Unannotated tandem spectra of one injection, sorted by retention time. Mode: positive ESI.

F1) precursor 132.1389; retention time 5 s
peak(58.0649, 140)
peak(71.9498, 60)
peak(73.0373, 69)
peak(86.0934, 999)
peak(97.0731, 43)
peak(100.1073, 62)
peak(114.0954, 45)
peak(114.1208, 85)
peak(115.0825, 296)
peak(115.1298, 64)

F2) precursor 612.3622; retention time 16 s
peak(89.0550, 553)
peak(133.0788, 803)
peak(177.1054, 598)
peak(600.9828, 342)
peak(602.3175, 325)
peak(605.5204, 502)
peak(605.7285, 389)
peak(608.7283, 460)
peak(608.9261, 999)
peak(609.1304, 723)

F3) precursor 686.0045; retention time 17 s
peak(89.0605, 493)
peak(133.0857, 837)
peak(177.1116, 493)
peak(672.5836, 356)
peak(675.7889, 362)
peak(679.1936, 543)
peak(679.3923, 727)
peak(682.5975, 505)
peak(682.7993, 999)
peak(686.0021, 669)

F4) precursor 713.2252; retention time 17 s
peak(89.0607, 449)
peak(133.0852, 999)
peak(177.1109, 528)
peak(459.2838, 409)
peak(564.3635, 345)
peak(702.8040, 418)
peak(706.2122, 455)
peak(708.9208, 535)
peak(709.1655, 469)
peak(709.6169, 580)

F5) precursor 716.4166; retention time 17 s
peak(89.0605, 227)
peak(133.0857, 605)
peak(177.1104, 295)
peak(371.2280, 212)
peak(699.3995, 382)
peak(707.9213, 999)
peak(708.1570, 219)
peak(710.7374, 288)
peak(712.1635, 251)
peak(712.4073, 464)

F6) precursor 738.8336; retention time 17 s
peak(89.0609, 303)
peak(133.0854, 670)
peak(177.1113, 406)
peak(415.2539, 296)
peak(727.4124, 386)
peak(730.4320, 999)
peak(733.0955, 557)
peak(733.4394, 321)
peak(734.4352, 283)
peak(734.6719, 417)

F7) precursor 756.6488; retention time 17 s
peak(89.0602, 450)
peak(133.0849, 808)
peak(177.1125, 549)
peak(371.2277, 267)
peak(747.9475, 516)
peak(748.1935, 254)
peak(752.2036, 999)
peak(752.4548, 519)
peak(753.2412, 258)
peak(756.6547, 320)

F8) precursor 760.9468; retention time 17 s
peak(89.0601, 107)
peak(133.0857, 273)
peak(177.1115, 159)
peak(327.2005, 93)
peak(415.2541, 82)
peak(743.9363, 241)
peak(751.9493, 97)
peak(752.4471, 999)
peak(756.6993, 128)
peak(756.9399, 80)

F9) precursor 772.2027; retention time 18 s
peak(133.0846, 544)
peak(177.1112, 305)
peak(327.2001, 333)
peak(763.4367, 375)
peak(763.6962, 305)
peak(763.9356, 290)
peak(767.7089, 509)
peak(767.9510, 588)
peak(768.2010, 421)
peak(772.2142, 999)

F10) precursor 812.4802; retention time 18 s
peak(133.0857, 457)
peak(177.1114, 284)
peak(327.2026, 293)
peak(371.2272, 312)
peak(415.2545, 298)
peak(432.2784, 222)
peak(459.2811, 211)
peak(476.3048, 204)
peak(801.1410, 273)
peak(806.8179, 999)

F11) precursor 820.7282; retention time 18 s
peak(133.0849, 342)
peak(177.1109, 272)
peak(371.2275, 199)
peak(811.9653, 352)
peak(812.2099, 261)
peak(814.8195, 204)
peak(815.1502, 205)
peak(816.2261, 335)
peak(816.4754, 399)
peak(820.7350, 999)

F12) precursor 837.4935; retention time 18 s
peak(133.0853, 165)
peak(177.1117, 103)
peak(327.2010, 115)
peak(371.2253, 99)
peak(415.2549, 109)
peak(828.9875, 154)
peak(832.9968, 108)
peak(833.2494, 156)
peak(833.5042, 202)
peak(837.5034, 999)

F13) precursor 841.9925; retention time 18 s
peak(133.0853, 612)
peak(177.1109, 458)
peak(327.2022, 410)
peak(371.2266, 434)
peak(415.2540, 551)
peak(432.2797, 338)
peak(459.2806, 467)
peak(476.3054, 362)
peak(836.1693, 999)
peak(836.5047, 718)

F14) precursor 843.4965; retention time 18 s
peak(133.0851, 124)
peak(177.1105, 77)
peak(814.8016, 86)
peak(820.1547, 86)
peak(825.8271, 301)
peak(826.1655, 197)
peak(826.4620, 62)
peak(834.9619, 82)
peak(837.8480, 66)
peak(843.5071, 999)

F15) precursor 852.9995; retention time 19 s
peak(133.0865, 48)
peak(459.2799, 37)
peak(817.9808, 236)
peak(818.4957, 35)
peak(826.5004, 999)
peak(844.7359, 40)
peak(847.1520, 50)
peak(847.5007, 33)
peak(848.7428, 45)
peak(853.0098, 252)

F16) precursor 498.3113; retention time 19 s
peak(89.0569, 478)
peak(133.0803, 689)
peak(177.1044, 349)
peak(371.2126, 207)
peak(415.2371, 252)
peak(459.2615, 216)
peak(481.2641, 670)
peak(486.9395, 999)
peak(487.2736, 295)
peak(492.9496, 287)

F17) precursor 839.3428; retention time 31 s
peak(425.1359, 398)
peak(453.1665, 999)
peak(839.3400, 116)

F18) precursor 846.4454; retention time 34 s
peak(119.0858, 141)
peak(135.0807, 52)
peak(281.1393, 113)
peak(295.1181, 34)
peak(397.2015, 36)
peak(413.8935, 12)
peak(415.2112, 999)
peak(432.2380, 463)
peak(846.4421, 194)

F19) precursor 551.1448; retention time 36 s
peak(137.0692, 15)
peak(395.2243, 13)
peak(431.2454, 43)
peak(453.1685, 999)
peak(491.2641, 45)
peak(551.1431, 119)

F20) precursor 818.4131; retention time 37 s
peak(119.0855, 113)
peak(135.0805, 27)
peak(267.1217, 16)
peak(281.1378, 49)
peak(295.1143, 20)
peak(387.1826, 238)
peak(404.2071, 142)
peak(415.2120, 999)
peak(432.2388, 511)
peak(818.4161, 416)

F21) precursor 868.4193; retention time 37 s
peak(453.1666, 979)
peak(454.1710, 999)

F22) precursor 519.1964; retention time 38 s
peak(102.1272, 11)
peak(435.8194, 12)
peak(437.1933, 999)
peak(453.1735, 16)
peak(459.1767, 35)
peak(519.1965, 166)

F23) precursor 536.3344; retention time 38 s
peak(104.1081, 32)
peak(184.0725, 145)
peak(438.1952, 74)
peak(453.1644, 76)
peak(454.1700, 999)
peak(476.1623, 28)
peak(476.2816, 18)
peak(500.3110, 33)
peak(518.3224, 702)
peak(536.3333, 328)

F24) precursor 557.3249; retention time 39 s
peak(133.0879, 49)
peak(143.1175, 999)
peak(143.1547, 260)
peak(229.0535, 74)
peak(363.1281, 110)
peak(372.2294, 70)
peak(437.1895, 94)
peak(497.2050, 572)
peak(497.2821, 80)
peak(551.6731, 46)

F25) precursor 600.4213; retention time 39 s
peak(133.0850, 17)
peak(169.1971, 22)
peak(177.1107, 14)
peak(186.1594, 35)
peak(186.2211, 107)
peak(371.2285, 28)
peak(415.2538, 81)
peak(541.2242, 18)
peak(582.3349, 23)
peak(600.4293, 999)

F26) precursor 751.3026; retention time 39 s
peak(337.1030, 63)
peak(337.1721, 15)
peak(416.2195, 10)
peak(437.1935, 999)
peak(438.2036, 12)
peak(439.2078, 12)
peak(453.1661, 74)
peak(454.1677, 15)
peak(455.1752, 15)
peak(751.3123, 128)

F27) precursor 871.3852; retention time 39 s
peak(437.1927, 14)
peak(453.1666, 105)
peak(454.1707, 236)
peak(455.1685, 834)
peak(456.1712, 999)
peak(457.1738, 596)
peak(871.3797, 437)

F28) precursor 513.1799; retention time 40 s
peak(99.0924, 60)
peak(124.9893, 23)
peak(185.0104, 26)
peak(233.0479, 21)
peak(259.0641, 28)
peak(277.0721, 20)
peak(319.0836, 28)
peak(379.1066, 53)
peak(453.1610, 278)
peak(513.1791, 999)

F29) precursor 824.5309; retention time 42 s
peak(119.0852, 22)
peak(409.1716, 61)
peak(410.1785, 64)
peak(415.2135, 238)
peak(432.2393, 98)
peak(437.1945, 779)
peak(438.1976, 999)
peak(453.1679, 17)
peak(454.1732, 27)
peak(824.5307, 55)

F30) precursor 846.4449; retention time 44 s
peak(119.0857, 112)
peak(135.0805, 34)
peak(281.1390, 83)
peak(295.1181, 22)
peak(397.2019, 24)
peak(415.2112, 999)
peak(432.2385, 331)
peak(846.4434, 150)

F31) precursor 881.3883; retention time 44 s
peak(437.1934, 28)
peak(453.1674, 279)
peak(466.1969, 11)
peak(467.1830, 999)
peak(513.1832, 12)
peak(881.3853, 209)

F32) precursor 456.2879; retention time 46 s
peak(88.1129, 706)
peak(133.0848, 43)
peak(221.1459, 46)
peak(327.2036, 85)
peak(385.3123, 43)
peak(403.3222, 70)
peak(421.3307, 72)
peak(439.3268, 316)
peak(456.2882, 999)

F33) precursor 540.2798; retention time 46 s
peak(119.0885, 589)
peak(135.0791, 782)
peak(149.0598, 436)
peak(309.1373, 897)
peak(429.1882, 516)
peak(430.1980, 651)
peak(431.2035, 944)
peak(447.2195, 412)
peak(505.3664, 535)
peak(540.2829, 999)

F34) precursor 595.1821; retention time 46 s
peak(136.9762, 13)
peak(180.9779, 22)
peak(206.9896, 15)
peak(371.0786, 16)
peak(401.0920, 67)
peak(437.1905, 43)
peak(453.1659, 28)
peak(491.1212, 40)
peak(535.1611, 999)
peak(595.1791, 200)

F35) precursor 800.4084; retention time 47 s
peak(119.0860, 103)
peak(135.0810, 29)
peak(281.1387, 52)
peak(313.1207, 150)
peak(369.1830, 680)
peak(386.2097, 294)
peak(397.2031, 25)
peak(415.2126, 999)
peak(432.2384, 231)
peak(800.4183, 282)

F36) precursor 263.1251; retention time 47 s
peak(82.9982, 388)
peak(101.0088, 567)
peak(104.9924, 89)
peak(133.0630, 91)
peak(143.0189, 185)
peak(143.0553, 999)
peak(156.0903, 40)
peak(161.0682, 72)
peak(203.0777, 241)
peak(203.1133, 688)

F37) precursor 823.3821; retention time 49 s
peak(407.1855, 46)
peak(408.1834, 65)
peak(409.1703, 449)
peak(437.1934, 999)
peak(438.1979, 80)
peak(439.1981, 57)
peak(453.1676, 144)
peak(454.1700, 64)
peak(455.1699, 147)
peak(823.3782, 686)

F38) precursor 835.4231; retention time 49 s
peak(287.1454, 28)
peak(419.1832, 26)
peak(420.1903, 54)
peak(421.1664, 48)
peak(421.2169, 999)
peak(437.1941, 719)
peak(453.1665, 12)
peak(467.1784, 11)

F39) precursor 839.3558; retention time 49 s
peak(423.1559, 75)
peak(424.1592, 119)
peak(424.2133, 42)
peak(425.1442, 999)
peak(435.1553, 36)
peak(437.1966, 36)
peak(453.1666, 838)
peak(454.1695, 167)
peak(455.1681, 276)
peak(839.3602, 446)

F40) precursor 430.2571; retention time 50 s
peak(88.1135, 246)
peak(133.0646, 999)
peak(251.1279, 486)
peak(263.1274, 208)
peak(279.1228, 370)
peak(314.1259, 79)
peak(370.1861, 133)
peak(395.3185, 73)
peak(413.1947, 541)
peak(430.2570, 653)

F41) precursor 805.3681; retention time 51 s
peak(391.1719, 135)
peak(407.1827, 14)
peak(421.2048, 19)
peak(437.1938, 999)
peak(805.3673, 399)

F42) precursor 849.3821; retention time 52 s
peak(415.2096, 40)
peak(416.2190, 42)
peak(417.2203, 53)
peak(418.2203, 22)
peak(433.2421, 17)
peak(434.2427, 21)
peak(435.1594, 999)
peak(437.1942, 231)
peak(453.1695, 147)
peak(849.3727, 281)

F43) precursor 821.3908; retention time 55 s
peak(407.1257, 36)
peak(407.1826, 999)
peak(423.1576, 74)
peak(437.1930, 919)
peak(453.1680, 254)
peak(479.2382, 52)
peak(821.3834, 429)

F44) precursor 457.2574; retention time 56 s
peak(59.0635, 116)
peak(88.1141, 38)
peak(119.0848, 32)
peak(133.1028, 41)
peak(161.1318, 113)
peak(337.2065, 119)
peak(397.1207, 66)
peak(397.2275, 35)
peak(440.2724, 47)
peak(457.2537, 999)

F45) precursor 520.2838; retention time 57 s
peak(88.1125, 309)
peak(184.0745, 54)
peak(217.0973, 80)
peak(353.1889, 35)
peak(399.9840, 33)
peak(438.1963, 92)
peak(447.1693, 158)
peak(503.2292, 999)
peak(514.2866, 33)
peak(520.2831, 786)

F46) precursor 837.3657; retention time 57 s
peak(407.1773, 74)
peak(421.1787, 88)
peak(423.1600, 738)
peak(423.2221, 75)
peak(437.1968, 179)
peak(438.1885, 70)
peak(439.1927, 58)
peak(453.1635, 999)
peak(495.2055, 419)
peak(837.3757, 175)

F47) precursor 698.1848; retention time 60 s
peak(498.1457, 18)
peak(521.1395, 99)
peak(535.1567, 15)
peak(579.1476, 13)
peak(594.1677, 164)
peak(638.1599, 999)
peak(656.1708, 63)
peak(698.1802, 513)

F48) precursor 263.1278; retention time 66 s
peak(82.9986, 404)
peak(95.0520, 106)
peak(101.0079, 559)
peak(104.9911, 132)
peak(119.0890, 84)
peak(143.0166, 259)
peak(143.0555, 999)
peak(203.0773, 340)
peak(203.1123, 663)
peak(263.1271, 965)

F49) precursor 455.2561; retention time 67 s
peak(59.0627, 539)
peak(88.1152, 7)
peak(119.0860, 7)
peak(135.0766, 7)
peak(335.1648, 8)
peak(337.2008, 31)
peak(395.2990, 12)
peak(440.2740, 16)
peak(453.7101, 7)
peak(455.2541, 999)

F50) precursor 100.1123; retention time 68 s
peak(53.0404, 40)
peak(55.0568, 902)
peak(58.0687, 31)
peak(58.0743, 9)
peak(83.0874, 836)
peak(100.1143, 999)

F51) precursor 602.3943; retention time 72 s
peak(104.1073, 23)
peak(184.0732, 137)
peak(526.3293, 54)
peak(544.3394, 999)
peak(602.3925, 141)

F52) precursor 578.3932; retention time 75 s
peak(104.1071, 21)
peak(184.0729, 135)
peak(451.1679, 10)
peak(502.3275, 72)
peak(520.3405, 999)
peak(578.3926, 162)

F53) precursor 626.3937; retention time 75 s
peak(104.1066, 25)
peak(184.0729, 93)
peak(510.2875, 12)
peak(544.3294, 11)
peak(550.3293, 53)
peak(558.3078, 11)
peak(566.3123, 22)
peak(568.3405, 999)
peak(591.4637, 12)
peak(626.3912, 121)

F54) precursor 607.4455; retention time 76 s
peak(104.1077, 18)
peak(184.0734, 104)
peak(502.3283, 55)
peak(520.3408, 999)
peak(548.2282, 42)
peak(607.4418, 38)

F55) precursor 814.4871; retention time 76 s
peak(104.1068, 80)
peak(483.2455, 294)
peak(507.2487, 97)
peak(520.3456, 105)
peak(542.3198, 999)
peak(543.3312, 487)
peak(544.3338, 93)
peak(566.3212, 556)
peak(567.3285, 343)
peak(814.4879, 693)

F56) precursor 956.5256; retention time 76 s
peak(104.1034, 14)
peak(483.2449, 108)
peak(483.2709, 37)
peak(520.3481, 47)
peak(542.3227, 999)
peak(558.3022, 35)
peak(559.2952, 15)
peak(566.3226, 68)
peak(616.1738, 112)
peak(956.5236, 179)

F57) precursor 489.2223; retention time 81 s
peak(59.0624, 186)
peak(105.0704, 66)
peak(119.0847, 98)
peak(133.0637, 66)
peak(250.1178, 120)
peak(416.2142, 196)
peak(429.1634, 54)
peak(472.2776, 334)
peak(472.3459, 67)
peak(489.2285, 999)

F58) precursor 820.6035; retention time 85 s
peak(89.0608, 6)
peak(133.0857, 19)
peak(177.1120, 13)
peak(221.1366, 6)
peak(459.2504, 11)
peak(518.3199, 125)
peak(542.3228, 15)
peak(635.3846, 116)
peak(803.5653, 18)
peak(820.5981, 999)

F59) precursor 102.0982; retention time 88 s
peak(57.0733, 14)
peak(58.0680, 32)
peak(60.0469, 999)
peak(60.0833, 501)
peak(74.0984, 25)

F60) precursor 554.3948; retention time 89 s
peak(104.1072, 24)
peak(184.0734, 187)
peak(478.3305, 80)
peak(496.3410, 999)
peak(554.3948, 135)

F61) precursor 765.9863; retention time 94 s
peak(104.1076, 22)
peak(459.2498, 241)
peak(518.3222, 999)
peak(519.3276, 10)
peak(534.2947, 19)
peak(765.9849, 244)

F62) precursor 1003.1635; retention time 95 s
peak(478.3355, 5)
peak(496.3402, 46)
peak(497.3414, 10)
peak(510.3586, 7)
peak(518.3214, 22)
peak(755.4961, 10)
peak(991.6733, 103)
peak(992.6729, 97)
peak(999.9852, 6)
peak(1003.1606, 999)

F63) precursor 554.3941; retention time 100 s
peak(104.1074, 26)
peak(184.0728, 127)
peak(478.3298, 71)
peak(496.3405, 999)
peak(554.3939, 135)

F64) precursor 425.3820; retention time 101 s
peak(89.0609, 193)
peak(90.0639, 42)
peak(133.0857, 256)
peak(134.0889, 110)
peak(155.0113, 54)
peak(177.1109, 76)
peak(239.1489, 999)
peak(240.1523, 818)
peak(408.2619, 158)
peak(408.3412, 839)

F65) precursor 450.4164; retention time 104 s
peak(59.0627, 33)
peak(88.1130, 670)
peak(283.1472, 22)
peak(329.2322, 24)
peak(397.3147, 33)
peak(414.3368, 27)
peak(415.3085, 27)
peak(433.1583, 94)
peak(433.2687, 62)
peak(450.4153, 999)

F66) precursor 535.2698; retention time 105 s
peak(59.0638, 185)
peak(104.1073, 57)
peak(240.0910, 28)
peak(363.1620, 28)
peak(435.1658, 40)
peak(475.3015, 50)
peak(476.2328, 164)
peak(504.3500, 27)
peak(518.2791, 33)
peak(535.2735, 999)

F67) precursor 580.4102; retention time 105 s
peak(104.1081, 21)
peak(184.0734, 114)
peak(504.3459, 66)
peak(522.3568, 999)
peak(580.4103, 153)

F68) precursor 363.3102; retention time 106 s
peak(89.0595, 155)
peak(133.0863, 177)
peak(138.9834, 51)
peak(195.1212, 762)
peak(251.0452, 69)
peak(261.1320, 126)
peak(303.2181, 999)
peak(345.2913, 65)
peak(346.0149, 161)
peak(363.3055, 766)

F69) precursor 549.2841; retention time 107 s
peak(59.0622, 96)
peak(104.1080, 12)
peak(184.0733, 112)
peak(185.0765, 22)
peak(437.1925, 28)
peak(485.2524, 13)
peak(490.2445, 56)
peak(531.3717, 27)
peak(547.5436, 14)
peak(549.2906, 999)

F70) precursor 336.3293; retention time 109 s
peak(81.0693, 14)
peak(89.0605, 233)
peak(95.0861, 19)
peak(107.0720, 18)
peak(133.0849, 83)
peak(151.0963, 999)
peak(169.1566, 24)
peak(301.2885, 38)
peak(319.1739, 20)
peak(319.2859, 515)

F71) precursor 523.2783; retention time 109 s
peak(86.0970, 38)
peak(104.1070, 234)
peak(105.1102, 56)
peak(124.9996, 59)
peak(184.0731, 999)
peak(185.0759, 289)
peak(340.2945, 53)
peak(505.3501, 560)
peak(521.6992, 35)
peak(523.2717, 76)

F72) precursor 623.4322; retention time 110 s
peak(104.1072, 33)
peak(184.0729, 103)
peak(185.0765, 28)
peak(319.1982, 18)
peak(343.1945, 999)
peak(510.3685, 20)
peak(522.3565, 304)
peak(524.3715, 29)
peak(563.1835, 22)
peak(606.3748, 21)

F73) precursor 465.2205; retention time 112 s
peak(119.0856, 95)
peak(197.0723, 56)
peak(220.1252, 296)
peak(223.1472, 74)
peak(235.1491, 999)
peak(237.1652, 220)
peak(281.1070, 90)
peak(313.1353, 121)
peak(331.1458, 478)
peak(465.2196, 447)

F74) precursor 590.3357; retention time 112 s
peak(100.1126, 32)
peak(165.0306, 32)
peak(183.0428, 51)
peak(229.0018, 202)
peak(379.1038, 67)
peak(435.1705, 863)
peak(473.2631, 84)
peak(491.2309, 213)
peak(532.3366, 196)
peak(590.3370, 999)

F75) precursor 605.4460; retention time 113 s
peak(59.0623, 28)
peak(88.1133, 31)
peak(319.1941, 16)
peak(325.2111, 999)
peak(522.3626, 23)
peak(533.3526, 14)
peak(545.2078, 13)
peak(545.2551, 12)
peak(570.3452, 11)
peak(605.4409, 630)

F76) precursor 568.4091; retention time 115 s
peak(104.1070, 22)
peak(184.0734, 119)
peak(492.3468, 74)
peak(510.3585, 999)
peak(568.4111, 157)

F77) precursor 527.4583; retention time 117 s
peak(89.0604, 192)
peak(133.0859, 353)
peak(134.0890, 100)
peak(177.1116, 155)
peak(178.1150, 67)
peak(221.1384, 43)
peak(239.1490, 37)
peak(327.2018, 860)
peak(328.2055, 999)
peak(510.4096, 401)

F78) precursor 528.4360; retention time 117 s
peak(89.0606, 35)
peak(133.0855, 59)
peak(134.0889, 28)
peak(135.0910, 15)
peak(177.1110, 25)
peak(327.2018, 69)
peak(328.2049, 151)
peak(329.2073, 190)
peak(511.4124, 80)
peak(528.4390, 999)

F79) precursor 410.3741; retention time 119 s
peak(57.0715, 21)
peak(59.0627, 340)
peak(149.0213, 35)
peak(165.0905, 24)
peak(166.0938, 19)
peak(262.9825, 21)
peak(375.2574, 77)
peak(392.3202, 40)
peak(393.3205, 20)
peak(410.3753, 999)

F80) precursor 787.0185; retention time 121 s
peak(256.2989, 42)
peak(473.2679, 220)
peak(510.3499, 127)
peak(511.3685, 55)
peak(532.3376, 999)
peak(533.3429, 42)
peak(727.2472, 49)
peak(727.2795, 60)
peak(756.9373, 55)
peak(787.0178, 367)

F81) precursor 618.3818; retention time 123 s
peak(88.1135, 487)
peak(119.0856, 9)
peak(531.2763, 33)
peak(559.1703, 12)
peak(616.4077, 13)
peak(618.3788, 999)

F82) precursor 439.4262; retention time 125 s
peak(88.1123, 49)
peak(89.0602, 206)
peak(90.0641, 51)
peak(133.0861, 290)
peak(134.0891, 85)
peak(177.1118, 85)
peak(178.1159, 42)
peak(239.1497, 999)
peak(240.1534, 815)
peak(422.3585, 832)

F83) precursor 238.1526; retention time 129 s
peak(84.0821, 999)
peak(119.0831, 248)
peak(154.0964, 282)
peak(168.1145, 221)
peak(179.0818, 228)
peak(194.1086, 356)
peak(196.1091, 675)
peak(196.1446, 754)
peak(221.1368, 813)
peak(221.1530, 422)

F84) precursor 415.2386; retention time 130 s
peak(119.0851, 13)
peak(295.1947, 999)
peak(313.2065, 22)
peak(355.2138, 148)
peak(355.2487, 61)

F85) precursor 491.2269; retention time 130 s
peak(147.0198, 167)
peak(310.1648, 141)
peak(311.1743, 393)
peak(322.0411, 179)
peak(323.0309, 210)
peak(377.0999, 155)
peak(378.0956, 522)
peak(379.0945, 938)
peak(435.1623, 470)
peak(491.2263, 999)

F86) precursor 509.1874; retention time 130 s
peak(104.1084, 67)
peak(321.0308, 63)
peak(378.0978, 51)
peak(379.0953, 121)
peak(380.1008, 107)
peak(435.1626, 70)
peak(436.1560, 68)
peak(453.1211, 107)
peak(492.2287, 243)
peak(509.1909, 999)

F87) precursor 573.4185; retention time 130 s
peak(317.1848, 38)
peak(453.1833, 187)
peak(471.1906, 11)
peak(513.2056, 71)
peak(532.1617, 26)
peak(543.3417, 28)
peak(546.3575, 27)
peak(555.4374, 35)
peak(562.3105, 12)
peak(573.4180, 999)

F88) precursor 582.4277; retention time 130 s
peak(184.0726, 305)
peak(506.3643, 33)
peak(524.3721, 999)
peak(582.4230, 174)

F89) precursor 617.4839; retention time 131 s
peak(428.7618, 58)
peak(429.2576, 130)
peak(498.1356, 66)
peak(499.1496, 298)
peak(557.1595, 124)
peak(557.3741, 83)
peak(557.4403, 961)
peak(558.1650, 999)
peak(575.4545, 111)
peak(599.4653, 53)

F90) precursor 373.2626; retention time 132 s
peak(246.2282, 117)
peak(264.2444, 99)
peak(295.1952, 999)
peak(313.2094, 71)
peak(320.3008, 58)
peak(338.2727, 84)
peak(355.2180, 102)
peak(355.2549, 76)
peak(356.1159, 150)
peak(373.2570, 368)

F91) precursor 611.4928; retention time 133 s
peak(184.0730, 170)
peak(295.1944, 999)
peak(313.2032, 40)
peak(355.2186, 30)
peak(506.3611, 36)
peak(524.3695, 903)
peak(551.2626, 23)
peak(551.4352, 978)
peak(553.2538, 29)
peak(594.4738, 27)

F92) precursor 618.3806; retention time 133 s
peak(88.0789, 5)
peak(88.1131, 222)
peak(531.2797, 14)
peak(546.3582, 5)
peak(557.4457, 7)
peak(558.1725, 9)
peak(558.4484, 33)
peak(559.1711, 37)
peak(618.3792, 999)

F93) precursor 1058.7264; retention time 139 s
peak(506.3615, 5)
peak(524.3720, 47)
peak(538.3884, 5)
peak(546.3533, 26)
peak(797.0361, 8)
peak(1047.7367, 188)
peak(1058.7218, 999)

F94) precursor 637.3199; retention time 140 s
peak(104.1076, 43)
peak(184.0727, 78)
peak(447.2715, 39)
peak(462.1812, 101)
peak(506.3646, 122)
peak(521.2643, 157)
peak(524.3708, 303)
peak(577.2905, 213)
peak(581.2432, 72)
peak(637.3151, 999)

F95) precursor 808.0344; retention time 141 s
peak(104.1073, 16)
peak(487.2811, 250)
peak(546.3535, 999)
peak(547.3605, 11)
peak(805.4597, 12)
peak(808.0335, 375)

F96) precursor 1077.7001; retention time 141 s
peak(487.2789, 54)
peak(488.2883, 22)
peak(503.2572, 22)
peak(524.3622, 23)
peak(546.3528, 999)
peak(547.3563, 777)
peak(562.3293, 179)
peak(1069.7191, 95)
peak(1069.7572, 20)
peak(1077.6932, 187)

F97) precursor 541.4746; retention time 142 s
peak(89.0607, 177)
peak(133.0860, 351)
peak(134.0896, 91)
peak(177.1126, 160)
peak(178.1154, 60)
peak(221.1394, 49)
peak(283.1768, 39)
peak(327.2023, 968)
peak(328.2065, 999)
peak(524.4271, 359)

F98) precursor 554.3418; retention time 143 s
peak(147.0202, 53)
peak(175.0151, 16)
peak(321.0289, 225)
peak(377.0923, 715)
peak(433.1557, 320)
peak(481.1314, 84)
peak(496.3388, 26)
peak(537.1949, 999)
peak(546.3571, 55)
peak(554.3408, 155)

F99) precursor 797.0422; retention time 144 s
peak(104.1083, 31)
peak(184.0737, 54)
peak(487.2815, 172)
peak(506.3628, 54)
peak(524.3729, 717)
peak(538.3868, 10)
peak(546.3554, 999)
peak(627.4713, 14)
peak(797.0394, 455)

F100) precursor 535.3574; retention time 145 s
peak(104.1066, 96)
peak(184.0738, 78)
peak(341.3038, 61)
peak(475.2939, 54)
peak(487.2712, 144)
peak(487.2932, 69)
peak(490.3134, 135)
peak(506.3648, 150)
peak(524.3713, 791)
peak(535.3572, 999)

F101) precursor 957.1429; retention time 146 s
peak(104.1084, 47)
peak(487.2842, 56)
peak(546.3519, 511)
peak(616.1726, 258)
peak(617.1802, 412)
peak(674.2251, 58)
peak(674.2657, 36)
peak(675.2313, 201)
peak(816.0229, 276)
peak(957.1453, 999)

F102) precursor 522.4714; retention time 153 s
peak(88.1135, 328)
peak(104.1068, 59)
peak(184.0751, 299)
peak(378.0935, 27)
peak(449.1315, 54)
peak(504.3479, 97)
peak(505.2222, 44)
peak(505.2386, 80)
peak(505.4094, 32)
peak(522.4722, 999)

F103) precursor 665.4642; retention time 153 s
peak(100.1125, 277)
peak(184.0743, 290)
peak(446.1624, 236)
peak(447.1569, 126)
peak(561.2590, 115)
peak(637.3069, 290)
peak(638.3118, 335)
peak(654.3316, 152)
peak(659.2825, 259)
peak(665.4663, 999)

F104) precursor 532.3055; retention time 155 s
peak(119.0855, 999)
peak(120.0892, 420)
peak(133.0644, 210)
peak(134.0687, 80)
peak(263.1286, 118)
peak(264.1310, 68)
peak(307.1188, 64)
peak(308.1232, 70)
peak(398.2067, 172)
peak(412.1825, 119)

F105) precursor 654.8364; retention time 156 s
peak(337.0238, 50)
peak(393.0880, 44)
peak(469.1176, 32)
peak(525.1812, 154)
peak(526.1840, 25)
peak(581.2435, 523)
peak(582.2477, 109)
peak(637.3068, 999)
peak(638.3124, 366)
peak(654.8340, 26)

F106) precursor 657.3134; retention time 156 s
peak(527.1864, 31)
peak(528.1884, 48)
peak(581.2439, 70)
peak(582.2450, 62)
peak(583.2475, 109)
peak(584.2507, 299)
peak(637.3040, 185)
peak(638.3083, 164)
peak(639.3165, 47)
peak(640.3149, 999)

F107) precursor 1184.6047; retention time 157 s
peak(119.0853, 27)
peak(263.1286, 14)
peak(307.1168, 18)
peak(397.2011, 51)
peak(411.1803, 30)
peak(531.2749, 999)
peak(548.3025, 124)
peak(637.3040, 63)
peak(654.3351, 24)
peak(1184.6031, 438)

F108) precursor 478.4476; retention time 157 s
peak(88.0773, 10)
peak(88.1134, 960)
peak(443.3401, 35)
peak(461.3394, 32)
peak(478.4470, 999)

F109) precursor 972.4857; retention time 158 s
peak(525.1790, 28)
peak(581.2428, 179)
peak(637.3052, 999)
peak(638.3083, 21)
peak(654.3331, 340)
peak(972.4816, 267)

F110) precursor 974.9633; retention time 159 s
peak(581.2451, 149)
peak(637.3066, 999)
peak(638.3123, 112)
peak(639.3176, 79)
peak(640.3128, 43)
peak(654.3334, 195)
peak(659.2890, 713)
peak(660.2990, 26)
peak(966.4445, 39)
peak(974.9620, 761)

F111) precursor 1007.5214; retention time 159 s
peak(369.2968, 90)
peak(370.3013, 119)
peak(371.3032, 55)
peak(581.2462, 143)
peak(637.3098, 999)
peak(654.3314, 222)
peak(659.2891, 48)
peak(724.4078, 841)
peak(947.5200, 199)
peak(1007.5251, 221)

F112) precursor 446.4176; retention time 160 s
peak(55.0556, 20)
peak(83.0875, 70)
peak(100.1117, 420)
peak(166.0996, 24)
peak(304.2691, 24)
peak(386.2173, 27)
peak(411.3102, 32)
peak(411.3271, 28)
peak(429.3271, 38)
peak(446.4194, 999)

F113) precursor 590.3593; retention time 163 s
peak(59.0629, 983)
peak(60.0654, 85)
peak(119.0853, 247)
peak(133.0640, 58)
peak(263.1293, 90)
peak(307.1171, 47)
peak(397.2025, 119)
peak(411.1825, 62)
peak(531.2750, 999)
peak(532.2795, 29)

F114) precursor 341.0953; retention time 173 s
peak(152.0688, 23)
peak(165.0670, 71)
peak(215.0164, 28)
peak(228.0876, 38)
peak(229.0454, 104)
peak(254.1524, 20)
peak(280.9807, 21)
peak(296.2828, 22)
peak(296.2998, 65)
peak(341.0950, 999)

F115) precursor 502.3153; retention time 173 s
peak(88.1131, 242)
peak(100.1171, 12)
peak(303.1340, 36)
peak(369.3517, 35)
peak(370.3545, 209)
peak(405.3515, 15)
peak(467.3595, 20)
peak(484.4072, 20)
peak(485.3504, 70)
peak(502.3168, 999)

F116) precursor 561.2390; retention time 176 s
peak(279.2252, 10)
peak(501.2853, 6)
peak(502.2936, 10)
peak(505.1750, 7)
peak(543.4659, 15)
peak(543.4880, 9)
peak(559.4451, 10)
peak(561.2382, 999)

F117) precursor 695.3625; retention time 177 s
peak(59.0622, 50)
peak(184.0781, 12)
peak(408.2680, 14)
peak(553.2614, 30)
peak(580.5436, 243)
peak(635.1699, 25)
peak(635.2004, 40)
peak(635.3191, 19)
peak(635.3725, 22)
peak(695.3632, 999)

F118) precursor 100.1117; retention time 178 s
peak(53.0412, 39)
peak(55.0573, 999)
peak(58.0678, 21)
peak(83.0870, 691)
peak(100.1144, 772)

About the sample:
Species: Rattus norvegicus
Sample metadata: method: RP LC-QTOF; sex: Male; time: 4 week of age; strain: high capacity runner (HCR); material: plasma; treatment: untrained control
Study: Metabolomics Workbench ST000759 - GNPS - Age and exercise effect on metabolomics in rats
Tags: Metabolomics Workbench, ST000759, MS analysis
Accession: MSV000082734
